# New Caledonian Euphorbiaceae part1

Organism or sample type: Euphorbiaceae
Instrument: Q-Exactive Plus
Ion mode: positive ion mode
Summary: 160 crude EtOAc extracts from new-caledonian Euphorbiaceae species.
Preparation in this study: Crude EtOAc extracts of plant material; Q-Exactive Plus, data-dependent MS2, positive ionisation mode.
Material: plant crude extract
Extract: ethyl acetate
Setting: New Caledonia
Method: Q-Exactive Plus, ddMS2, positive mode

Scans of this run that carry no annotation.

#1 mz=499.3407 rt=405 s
mz 81.070 intensity 6.7 / mz 83.049 intensity 5.5 / mz 95.086 intensity 9.9 / mz 107.086 intensity 5.5 / mz 109.101 intensity 6.0 / mz 119.085 intensity 6.7 / mz 121.102 intensity 6.2 / mz 133.101 intensity 5.7 / mz 173.132 intensity 11.2 / mz 175.148 intensity 12.5 / mz 187.148 intensity 10.4 / mz 189.164 intensity 14.1 / mz 191.143 intensity 7.9 / mz 217.159 intensity 5.3 / mz 231.139 intensity 6.2 / mz 233.154 intensity 5.5 / mz 323.238 intensity 7.3 / mz 335.237 intensity 8.2 / mz 365.247 intensity 5.1 / mz 393.314 intensity 5.4 / mz 403.300 intensity 18.6 / mz 421.310 intensity 100.0 / mz 422.313 intensity 18.1 / mz 439.321 intensity 67.3 / mz 440.324 intensity 12.3 / mz 481.332 intensity 69.0 / mz 482.335 intensity 14.5 / mz 499.343 intensity 8.2

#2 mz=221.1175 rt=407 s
mz 59.050 intensity 6.4 / mz 69.071 intensity 4.5 / mz 81.070 intensity 3.2 / mz 93.070 intensity 3.8 / mz 133.065 intensity 3.7 / mz 137.060 intensity 82.9 / mz 138.063 intensity 4.1 / mz 143.086 intensity 3.7 / mz 148.052 intensity 6.1 / mz 149.059 intensity 3.0 / mz 151.076 intensity 20.0 / mz 161.060 intensity 8.0 / mz 162.067 intensity 4.6 / mz 163.075 intensity 36.5 / mz 165.055 intensity 28.2 / mz 174.068 intensity 30.7 / mz 175.076 intensity 26.0 / mz 175.111 intensity 4.2 / mz 177.055 intensity 3.6 / mz 177.091 intensity 11.5 / mz 178.063 intensity 19.3 / mz 179.070 intensity 26.3 / mz 188.084 intensity 15.6 / mz 191.107 intensity 4.9 / mz 193.122 intensity 3.8 / mz 203.107 intensity 47.5 / mz 204.110 intensity 3.6 / mz 221.117 intensity 100.0

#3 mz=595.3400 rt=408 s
mz 63.967 intensity 2.0 / mz 63.971 intensity 6.4 / mz 116.972 intensity 3.2 / mz 303.090 intensity 3.0 / mz 309.101 intensity 2.6 / mz 465.269 intensity 2.8 / mz 480.217 intensity 22.4 / mz 481.215 intensity 3.5 / mz 494.233 intensity 5.4 / mz 495.241 intensity 33.3 / mz 496.248 intensity 21.4 / mz 497.254 intensity 3.8 / mz 511.272 intensity 71.0 / mz 512.275 intensity 11.9 / mz 513.253 intensity 8.6 / mz 529.283 intensity 100.0 / mz 530.286 intensity 16.2 / mz 531.298 intensity 46.6 / mz 532.301 intensity 6.5 / mz 571.328 intensity 4.3 / mz 572.331 intensity 2.7

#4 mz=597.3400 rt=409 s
mz 481.221 intensity 11.1 / mz 482.213 intensity 25.1 / mz 495.236 intensity 6.9 / mz 496.242 intensity 19.0 / mz 497.241 intensity 37.9 / mz 498.244 intensity 21.5 / mz 499.246 intensity 4.2 / mz 511.268 intensity 5.7 / mz 512.276 intensity 35.3 / mz 513.269 intensity 69.4 / mz 514.273 intensity 14.7 / mz 515.245 intensity 5.5 / mz 515.284 intensity 5.3 / mz 529.281 intensity 7.6 / mz 530.287 intensity 48.8 / mz 531.280 intensity 100.0 / mz 532.296 intensity 32.6 / mz 533.296 intensity 47.3 / mz 534.298 intensity 7.0

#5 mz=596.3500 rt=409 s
mz 116.972 intensity 3.8 / mz 255.052 intensity 2.1 / mz 309.099 intensity 3.7 / mz 465.267 intensity 2.1 / mz 480.218 intensity 26.1 / mz 481.219 intensity 15.2 / mz 482.213 intensity 7.8 / mz 494.236 intensity 8.0 / mz 495.241 intensity 41.5 / mz 496.247 intensity 39.5 / mz 497.246 intensity 20.5 / mz 498.247 intensity 8.0 / mz 511.273 intensity 74.8 / mz 512.276 intensity 45.5 / mz 513.267 intensity 34.8 / mz 514.252 intensity 4.1 / mz 515.253 intensity 2.1 / mz 529.284 intensity 100.0 / mz 530.287 intensity 60.6 / mz 531.291 intensity 70.6 / mz 532.302 intensity 25.7 / mz 533.296 intensity 17.5

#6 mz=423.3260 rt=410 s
mz 67.055 intensity 27.1 / mz 69.070 intensity 34.3 / mz 81.070 intensity 49.6 / mz 93.070 intensity 32.7 / mz 95.086 intensity 95.2 / mz 105.070 intensity 51.8 / mz 107.086 intensity 67.8 / mz 109.101 intensity 95.7 / mz 119.086 intensity 61.3 / mz 121.101 intensity 75.5 / mz 123.117 intensity 33.6 / mz 133.101 intensity 62.5 / mz 135.117 intensity 55.2 / mz 145.101 intensity 42.9 / mz 147.117 intensity 43.3 / mz 149.132 intensity 53.8 / mz 159.117 intensity 37.4 / mz 161.132 intensity 46.5 / mz 163.148 intensity 29.2 / mz 173.132 intensity 29.1 / mz 175.148 intensity 40.7 / mz 179.143 intensity 28.9 / mz 187.148 intensity 41.9 / mz 189.164 intensity 37.2 / mz 203.179 intensity 30.3 / mz 205.159 intensity 30.6 / mz 233.153 intensity 51.0 / mz 423.324 intensity 100.0

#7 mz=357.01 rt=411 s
mz 268.995 intensity 1.1 / mz 313.992 intensity 0.8 / mz 324.984 intensity 0.9 / mz 340.993 intensity 5.4 / mz 341.987 intensity 37.7 / mz 342.991 intensity 2.9 / mz 357.010 intensity 100.0

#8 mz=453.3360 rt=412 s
mz 63.961 intensity 23.6 / mz 81.070 intensity 21.0 / mz 95.086 intensity 73.4 / mz 105.070 intensity 18.5 / mz 107.086 intensity 23.8 / mz 109.101 intensity 23.7 / mz 119.086 intensity 26.1 / mz 121.101 intensity 32.4 / mz 133.101 intensity 20.8 / mz 135.117 intensity 27.1 / mz 145.101 intensity 16.0 / mz 147.117 intensity 16.9 / mz 149.132 intensity 19.4 / mz 159.117 intensity 14.0 / mz 163.148 intensity 18.3 / mz 173.133 intensity 16.8 / mz 175.148 intensity 28.0 / mz 177.164 intensity 19.4 / mz 187.148 intensity 24.1 / mz 189.164 intensity 34.2 / mz 191.180 intensity 14.7 / mz 201.164 intensity 27.1 / mz 205.159 intensity 18.1 / mz 217.159 intensity 14.9 / mz 219.174 intensity 15.1 / mz 233.154 intensity 20.0 / mz 435.326 intensity 30.5 / mz 453.337 intensity 100.0

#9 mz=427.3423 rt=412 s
mz 55.055 intensity 25.7 / mz 57.034 intensity 30.2 / mz 57.071 intensity 73.7 / mz 67.055 intensity 40.1 / mz 69.070 intensity 67.1 / mz 71.086 intensity 54.7 / mz 81.070 intensity 82.9 / mz 83.086 intensity 73.9 / mz 85.102 intensity 33.7 / mz 93.070 intensity 22.5 / mz 95.086 intensity 100.0 / mz 97.065 intensity 18.7 / mz 97.102 intensity 55.7 / mz 107.086 intensity 37.0 / mz 109.102 intensity 59.7 / mz 111.081 intensity 16.8 / mz 111.117 intensity 19.5 / mz 119.086 intensity 10.0 / mz 121.101 intensity 56.5 / mz 123.117 intensity 27.6 / mz 125.096 intensity 17.7 / mz 133.101 intensity 10.8 / mz 135.117 intensity 57.5 / mz 137.132 intensity 12.5 / mz 139.112 intensity 18.4 / mz 149.133 intensity 33.2 / mz 163.148 intensity 16.7 / mz 177.164 intensity 13.2

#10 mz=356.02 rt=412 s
mz 67.055 intensity 2.4 / mz 81.070 intensity 3.8 / mz 95.086 intensity 3.1 / mz 109.102 intensity 2.5 / mz 266.997 intensity 3.7 / mz 311.995 intensity 3.4 / mz 322.988 intensity 2.6 / mz 339.990 intensity 100.0 / mz 340.993 intensity 31.2 / mz 341.987 intensity 52.9 / mz 356.017 intensity 89.0

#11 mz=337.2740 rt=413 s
mz 55.055 intensity 31.6 / mz 57.034 intensity 29.3 / mz 57.071 intensity 11.0 / mz 67.055 intensity 74.3 / mz 69.070 intensity 58.3 / mz 79.055 intensity 17.0 / mz 81.070 intensity 95.2 / mz 83.086 intensity 40.3 / mz 91.055 intensity 10.0 / mz 93.070 intensity 24.9 / mz 95.086 intensity 100.0 / mz 97.102 intensity 23.9 / mz 105.070 intensity 7.8 / mz 107.086 intensity 19.4 / mz 109.101 intensity 53.0 / mz 119.086 intensity 11.7 / mz 121.101 intensity 17.0 / mz 123.117 intensity 25.0 / mz 133.101 intensity 13.7 / mz 135.117 intensity 10.0 / mz 137.133 intensity 11.0 / mz 147.117 intensity 9.4 / mz 149.133 intensity 8.6 / mz 159.011 intensity 8.1 / mz 176.986 intensity 8.8 / mz 191.001 intensity 14.3 / mz 263.236 intensity 7.4 / mz 337.275 intensity 10.2

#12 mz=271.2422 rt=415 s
mz 69.070 intensity 25.1 / mz 81.070 intensity 53.5 / mz 83.086 intensity 12.6 / mz 93.070 intensity 24.5 / mz 95.086 intensity 50.8 / mz 105.070 intensity 29.0 / mz 107.086 intensity 38.9 / mz 109.101 intensity 44.3 / mz 119.086 intensity 25.3 / mz 121.101 intensity 34.2 / mz 123.117 intensity 32.1 / mz 133.101 intensity 34.2 / mz 135.117 intensity 36.2 / mz 137.133 intensity 12.2 / mz 145.101 intensity 19.4 / mz 147.117 intensity 32.0 / mz 149.132 intensity 25.7 / mz 159.117 intensity 21.0 / mz 161.133 intensity 34.2 / mz 163.148 intensity 21.2 / mz 173.133 intensity 22.2 / mz 175.148 intensity 38.0 / mz 177.164 intensity 13.4 / mz 187.148 intensity 33.2 / mz 189.164 intensity 19.8 / mz 201.164 intensity 32.1 / mz 215.179 intensity 45.1 / mz 271.242 intensity 100.0

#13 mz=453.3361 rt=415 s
mz 69.071 intensity 20.3 / mz 81.070 intensity 36.3 / mz 93.070 intensity 22.3 / mz 95.086 intensity 75.7 / mz 107.086 intensity 37.2 / mz 109.102 intensity 42.4 / mz 119.086 intensity 33.9 / mz 121.101 intensity 37.5 / mz 123.117 intensity 24.5 / mz 133.101 intensity 30.7 / mz 135.117 intensity 34.8 / mz 145.101 intensity 22.6 / mz 147.117 intensity 27.4 / mz 149.133 intensity 26.8 / mz 159.117 intensity 26.0 / mz 161.133 intensity 17.0 / mz 163.148 intensity 19.3 / mz 173.133 intensity 17.4 / mz 175.148 intensity 41.4 / mz 177.164 intensity 22.7 / mz 187.148 intensity 30.0 / mz 189.164 intensity 52.1 / mz 201.165 intensity 21.2 / mz 203.144 intensity 24.5 / mz 203.180 intensity 19.1 / mz 205.159 intensity 16.0 / mz 435.329 intensity 28.7 / mz 453.340 intensity 100.0

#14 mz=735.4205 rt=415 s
mz 181.071 intensity 3.9 / mz 184.074 intensity 3.2 / mz 237.085 intensity 3.6 / mz 253.080 intensity 4.5 / mz 370.200 intensity 3.8 / mz 441.237 intensity 15.5 / mz 457.232 intensity 100.0 / mz 458.236 intensity 10.4 / mz 471.211 intensity 4.1 / mz 472.217 intensity 3.6 / mz 499.244 intensity 4.0 / mz 513.257 intensity 4.9 / mz 514.263 intensity 5.8 / mz 679.361 intensity 10.1 / mz 735.418 intensity 41.1

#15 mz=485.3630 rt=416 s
mz 81.071 intensity 4.3 / mz 95.086 intensity 8.4 / mz 107.086 intensity 5.7 / mz 109.102 intensity 6.2 / mz 119.086 intensity 5.5 / mz 121.101 intensity 6.1 / mz 123.117 intensity 3.1 / mz 133.101 intensity 4.7 / mz 135.117 intensity 11.2 / mz 147.117 intensity 3.4 / mz 149.133 intensity 4.5 / mz 163.148 intensity 3.0 / mz 173.132 intensity 3.4 / mz 175.148 intensity 16.7 / mz 177.164 intensity 7.3 / mz 187.148 intensity 3.2 / mz 189.164 intensity 40.2 / mz 190.167 intensity 3.6 / mz 191.180 intensity 3.8 / mz 199.149 intensity 3.8 / mz 217.159 intensity 12.7 / mz 235.169 intensity 9.1 / mz 271.206 intensity 5.5 / mz 389.321 intensity 3.8 / mz 407.332 intensity 7.6 / mz 425.342 intensity 100.0 / mz 426.345 intensity 18.4 / mz 485.366 intensity 15.6

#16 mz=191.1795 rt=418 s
mz 55.055 intensity 5.7 / mz 57.071 intensity 3.4 / mz 67.055 intensity 3.1 / mz 69.070 intensity 23.0 / mz 79.055 intensity 3.6 / mz 81.070 intensity 9.4 / mz 83.086 intensity 12.5 / mz 93.070 intensity 19.8 / mz 95.086 intensity 62.4 / mz 96.089 intensity 2.5 / mz 97.102 intensity 9.4 / mz 105.070 intensity 2.2 / mz 107.086 intensity 34.8 / mz 109.101 intensity 33.8 / mz 111.117 intensity 2.4 / mz 119.086 intensity 2.1 / mz 121.101 intensity 67.5 / mz 122.105 intensity 3.9 / mz 123.117 intensity 5.4 / mz 133.101 intensity 2.8 / mz 135.081 intensity 3.2 / mz 135.117 intensity 59.0 / mz 136.120 intensity 3.4 / mz 149.133 intensity 17.0 / mz 163.112 intensity 3.4 / mz 163.148 intensity 2.5 / mz 173.095 intensity 2.9 / mz 191.179 intensity 100.0

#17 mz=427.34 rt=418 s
mz 55.055 intensity 30.0 / mz 57.034 intensity 37.0 / mz 57.071 intensity 86.7 / mz 67.055 intensity 42.7 / mz 69.071 intensity 72.6 / mz 71.086 intensity 66.1 / mz 79.055 intensity 10.5 / mz 81.070 intensity 95.7 / mz 83.086 intensity 79.1 / mz 85.102 intensity 38.2 / mz 93.070 intensity 27.4 / mz 95.086 intensity 100.0 / mz 97.065 intensity 22.4 / mz 97.102 intensity 65.4 / mz 107.086 intensity 32.5 / mz 109.101 intensity 62.5 / mz 111.081 intensity 17.1 / mz 111.117 intensity 25.2 / mz 121.101 intensity 53.0 / mz 123.117 intensity 26.7 / mz 125.096 intensity 20.8 / mz 135.117 intensity 54.2 / mz 137.133 intensity 11.7 / mz 139.112 intensity 19.7 / mz 149.133 intensity 34.4 / mz 153.127 intensity 16.1 / mz 163.148 intensity 17.9 / mz 177.164 intensity 12.6

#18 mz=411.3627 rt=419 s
mz 67.055 intensity 15.1 / mz 69.071 intensity 26.5 / mz 81.071 intensity 60.5 / mz 83.086 intensity 23.9 / mz 93.071 intensity 32.6 / mz 95.086 intensity 100.0 / mz 97.102 intensity 15.6 / mz 105.071 intensity 14.9 / mz 107.086 intensity 56.6 / mz 109.102 intensity 51.7 / mz 119.086 intensity 23.6 / mz 121.102 intensity 62.5 / mz 123.117 intensity 30.4 / mz 133.102 intensity 22.7 / mz 135.117 intensity 43.0 / mz 147.117 intensity 24.9 / mz 149.133 intensity 62.2 / mz 151.076 intensity 26.3 / mz 161.133 intensity 23.6 / mz 163.149 intensity 92.1 / mz 175.149 intensity 27.2 / mz 177.164 intensity 41.4 / mz 187.149 intensity 18.9 / mz 189.164 intensity 46.8 / mz 191.107 intensity 15.9 / mz 191.180 intensity 19.9 / mz 203.180 intensity 42.3 / mz 411.365 intensity 17.1

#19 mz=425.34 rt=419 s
mz 69.071 intensity 11.5 / mz 81.071 intensity 21.4 / mz 95.086 intensity 42.0 / mz 107.086 intensity 15.8 / mz 109.102 intensity 22.9 / mz 119.086 intensity 13.2 / mz 121.102 intensity 21.4 / mz 123.117 intensity 12.2 / mz 133.102 intensity 15.0 / mz 135.117 intensity 11.4 / mz 137.133 intensity 14.0 / mz 145.101 intensity 9.3 / mz 147.117 intensity 16.0 / mz 149.133 intensity 15.8 / mz 159.117 intensity 10.0 / mz 161.133 intensity 9.9 / mz 163.112 intensity 8.9 / mz 163.149 intensity 15.0 / mz 175.149 intensity 9.3 / mz 177.164 intensity 12.9 / mz 187.149 intensity 22.9 / mz 189.164 intensity 14.9 / mz 201.164 intensity 13.0 / mz 203.144 intensity 14.4 / mz 203.180 intensity 9.4 / mz 205.159 intensity 100.0 / mz 407.332 intensity 15.4 / mz 425.345 intensity 24.7

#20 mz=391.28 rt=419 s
mz 57.071 intensity 2.0 / mz 58.012 intensity 2.0 / mz 63.936 intensity 22.0 / mz 63.939 intensity 14.1 / mz 69.071 intensity 4.2 / mz 71.087 intensity 7.9 / mz 81.071 intensity 3.0 / mz 93.071 intensity 3.0 / mz 95.086 intensity 2.6 / mz 95.989 intensity 1.7 / mz 98.908 intensity 2.1 / mz 107.087 intensity 2.2 / mz 109.103 intensity 2.2 / mz 119.086 intensity 3.8 / mz 133.065 intensity 3.5 / mz 149.024 intensity 41.1 / mz 229.926 intensity 2.3 / mz 263.287 intensity 2.3 / mz 375.949 intensity 24.0 / mz 391.284 intensity 100.0

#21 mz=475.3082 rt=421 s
mz 63.966 intensity 7.0 / mz 63.970 intensity 9.4 / mz 69.071 intensity 5.3 / mz 81.071 intensity 4.7 / mz 95.086 intensity 5.0 / mz 107.086 intensity 4.2 / mz 109.102 intensity 4.3 / mz 133.101 intensity 2.3 / mz 145.029 intensity 40.5 / mz 177.056 intensity 100.0 / mz 178.059 intensity 7.3

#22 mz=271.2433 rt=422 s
mz 67.055 intensity 12.4 / mz 69.071 intensity 26.5 / mz 81.071 intensity 44.9 / mz 93.071 intensity 18.5 / mz 95.086 intensity 56.8 / mz 105.071 intensity 40.9 / mz 107.086 intensity 42.8 / mz 109.102 intensity 50.5 / mz 119.086 intensity 34.1 / mz 121.102 intensity 35.9 / mz 123.117 intensity 28.6 / mz 131.086 intensity 13.5 / mz 133.102 intensity 28.2 / mz 135.118 intensity 28.2 / mz 145.102 intensity 17.1 / mz 147.117 intensity 31.8 / mz 149.133 intensity 30.3 / mz 159.118 intensity 14.6 / mz 161.133 intensity 39.5 / mz 163.149 intensity 28.4 / mz 173.134 intensity 14.8 / mz 175.149 intensity 38.7 / mz 177.165 intensity 17.3 / mz 187.149 intensity 24.5 / mz 189.164 intensity 17.1 / mz 201.165 intensity 33.1 / mz 215.180 intensity 49.1 / mz 271.243 intensity 100.0

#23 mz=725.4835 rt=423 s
mz 67.055 intensity 3.6 / mz 69.071 intensity 2.8 / mz 81.071 intensity 4.2 / mz 83.086 intensity 2.9 / mz 95.086 intensity 6.2 / mz 97.102 intensity 3.6 / mz 109.102 intensity 4.4 / mz 121.102 intensity 4.1 / mz 123.117 intensity 3.1 / mz 125.097 intensity 2.9 / mz 135.117 intensity 3.3 / mz 149.133 intensity 4.0 / mz 205.196 intensity 4.8 / mz 223.207 intensity 3.5 / mz 287.223 intensity 7.1 / mz 309.205 intensity 13.7 / mz 325.239 intensity 2.9 / mz 343.249 intensity 5.4 / mz 365.232 intensity 19.2 / mz 383.242 intensity 100.0 / mz 384.245 intensity 9.0 / mz 439.268 intensity 50.8 / mz 440.273 intensity 4.5 / mz 725.483 intensity 67.4

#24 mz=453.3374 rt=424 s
mz 69.071 intensity 33.2 / mz 81.071 intensity 58.3 / mz 83.086 intensity 32.4 / mz 93.071 intensity 44.4 / mz 95.086 intensity 100.0 / mz 107.086 intensity 79.0 / mz 109.102 intensity 76.4 / mz 119.086 intensity 63.9 / mz 121.102 intensity 78.9 / mz 133.102 intensity 67.6 / mz 135.117 intensity 60.2 / mz 145.102 intensity 33.0 / mz 147.117 intensity 36.3 / mz 149.133 intensity 39.5 / mz 159.117 intensity 45.1 / mz 161.133 intensity 38.9 / mz 163.149 intensity 35.0 / mz 173.133 intensity 38.8 / mz 175.149 intensity 70.2 / mz 177.164 intensity 37.8 / mz 187.148 intensity 59.3 / mz 189.164 intensity 76.3 / mz 201.164 intensity 77.6 / mz 205.160 intensity 55.4 / mz 215.178 intensity 29.1 / mz 229.160 intensity 37.6 / mz 407.333 intensity 33.9 / mz 435.325 intensity 32.3

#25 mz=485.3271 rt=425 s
mz 81.070 intensity 4.4 / mz 95.086 intensity 9.7 / mz 109.101 intensity 6.6 / mz 119.086 intensity 4.8 / mz 121.101 intensity 5.8 / mz 123.117 intensity 5.2 / mz 133.101 intensity 5.8 / mz 135.117 intensity 4.4 / mz 137.133 intensity 10.4 / mz 149.096 intensity 5.3 / mz 179.107 intensity 8.8 / mz 191.107 intensity 6.6 / mz 217.123 intensity 7.7 / mz 219.102 intensity 8.6 / mz 219.138 intensity 7.6 / mz 219.173 intensity 4.4 / mz 287.164 intensity 5.2 / mz 379.302 intensity 4.8 / mz 397.311 intensity 27.2 / mz 398.316 intensity 5.0 / mz 405.315 intensity 5.6 / mz 407.294 intensity 7.6 / mz 421.310 intensity 7.0 / mz 423.326 intensity 6.2 / mz 425.305 intensity 100.0 / mz 426.308 intensity 21.5 / mz 439.321 intensity 8.3 / mz 467.318 intensity 6.4

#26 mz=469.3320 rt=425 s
mz 69.071 intensity 26.9 / mz 81.070 intensity 26.1 / mz 83.086 intensity 19.3 / mz 95.086 intensity 67.7 / mz 107.086 intensity 34.4 / mz 109.102 intensity 45.8 / mz 119.086 intensity 33.0 / mz 121.102 intensity 41.3 / mz 123.117 intensity 30.7 / mz 133.101 intensity 36.2 / mz 135.117 intensity 32.7 / mz 137.133 intensity 45.8 / mz 145.102 intensity 20.7 / mz 147.117 intensity 20.6 / mz 173.133 intensity 21.4 / mz 185.133 intensity 17.6 / mz 189.164 intensity 39.4 / mz 203.179 intensity 24.2 / mz 255.210 intensity 17.6 / mz 269.226 intensity 29.4 / mz 271.171 intensity 18.8 / mz 285.186 intensity 36.7 / mz 331.190 intensity 21.3 / mz 381.318 intensity 41.8 / mz 409.308 intensity 20.4 / mz 423.327 intensity 72.8 / mz 433.311 intensity 18.5 / mz 469.333 intensity 100.0

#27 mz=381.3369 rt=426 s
mz 55.055 intensity 27.0 / mz 57.071 intensity 34.4 / mz 67.055 intensity 50.1 / mz 69.071 intensity 55.1 / mz 71.050 intensity 95.5 / mz 71.086 intensity 21.5 / mz 79.055 intensity 8.9 / mz 81.070 intensity 96.9 / mz 83.086 intensity 56.0 / mz 85.102 intensity 15.3 / mz 93.070 intensity 20.2 / mz 95.086 intensity 95.8 / mz 97.065 intensity 100.0 / mz 97.102 intensity 44.8 / mz 107.086 intensity 23.3 / mz 109.102 intensity 55.8 / mz 111.081 intensity 9.4 / mz 111.117 intensity 12.9 / mz 119.086 intensity 8.1 / mz 121.101 intensity 33.6 / mz 123.117 intensity 20.7 / mz 133.101 intensity 8.2 / mz 135.117 intensity 27.0 / mz 137.133 intensity 8.9 / mz 149.133 intensity 14.4 / mz 335.331 intensity 9.9 / mz 363.326 intensity 32.9 / mz 381.335 intensity 21.5

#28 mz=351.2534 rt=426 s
mz 55.055 intensity 3.3 / mz 57.071 intensity 3.7 / mz 67.055 intensity 6.8 / mz 69.071 intensity 5.9 / mz 71.086 intensity 3.8 / mz 79.055 intensity 4.2 / mz 81.070 intensity 8.1 / mz 83.086 intensity 5.9 / mz 91.055 intensity 5.4 / mz 93.070 intensity 24.5 / mz 95.050 intensity 3.4 / mz 95.086 intensity 8.7 / mz 105.070 intensity 5.9 / mz 107.086 intensity 44.9 / mz 109.102 intensity 8.4 / mz 119.086 intensity 5.5 / mz 121.065 intensity 12.9 / mz 121.101 intensity 4.8 / mz 123.044 intensity 4.3 / mz 123.117 intensity 3.9 / mz 133.101 intensity 50.6 / mz 135.117 intensity 22.2 / mz 137.060 intensity 4.0 / mz 151.112 intensity 3.8 / mz 161.096 intensity 47.5 / mz 179.107 intensity 100.0 / mz 180.110 intensity 5.2 / mz 197.117 intensity 4.3

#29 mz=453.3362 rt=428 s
mz 69.070 intensity 28.6 / mz 81.070 intensity 41.4 / mz 93.070 intensity 32.2 / mz 95.086 intensity 100.0 / mz 105.070 intensity 23.1 / mz 107.086 intensity 49.6 / mz 109.101 intensity 68.8 / mz 119.086 intensity 72.0 / mz 121.101 intensity 61.0 / mz 123.117 intensity 35.9 / mz 133.101 intensity 39.3 / mz 135.117 intensity 36.0 / mz 145.101 intensity 32.3 / mz 147.117 intensity 25.7 / mz 149.132 intensity 38.0 / mz 159.117 intensity 26.1 / mz 161.132 intensity 36.6 / mz 163.148 intensity 27.4 / mz 173.133 intensity 28.0 / mz 175.148 intensity 58.9 / mz 177.164 intensity 29.6 / mz 187.148 intensity 36.7 / mz 189.164 intensity 57.2 / mz 201.164 intensity 49.1 / mz 205.159 intensity 28.0 / mz 407.334 intensity 23.3 / mz 435.326 intensity 29.2 / mz 453.342 intensity 31.9

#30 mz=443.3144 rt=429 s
mz 63.968 intensity 22.3 / mz 69.071 intensity 53.6 / mz 81.070 intensity 81.8 / mz 83.086 intensity 26.8 / mz 93.070 intensity 22.3 / mz 95.086 intensity 100.0 / mz 107.086 intensity 33.8 / mz 109.102 intensity 75.9 / mz 111.117 intensity 24.7 / mz 119.086 intensity 20.6 / mz 121.101 intensity 56.0 / mz 123.117 intensity 74.5 / mz 133.101 intensity 40.9 / mz 135.117 intensity 60.1 / mz 137.133 intensity 79.6 / mz 147.117 intensity 29.1 / mz 149.132 intensity 28.1 / mz 159.117 intensity 21.3 / mz 161.133 intensity 24.0 / mz 165.091 intensity 19.7 / mz 171.102 intensity 27.1 / mz 173.132 intensity 19.7 / mz 175.148 intensity 22.3 / mz 189.164 intensity 20.8 / mz 243.211 intensity 47.1 / mz 305.174 intensity 40.2 / mz 319.191 intensity 22.5 / mz 425.305 intensity 34.1
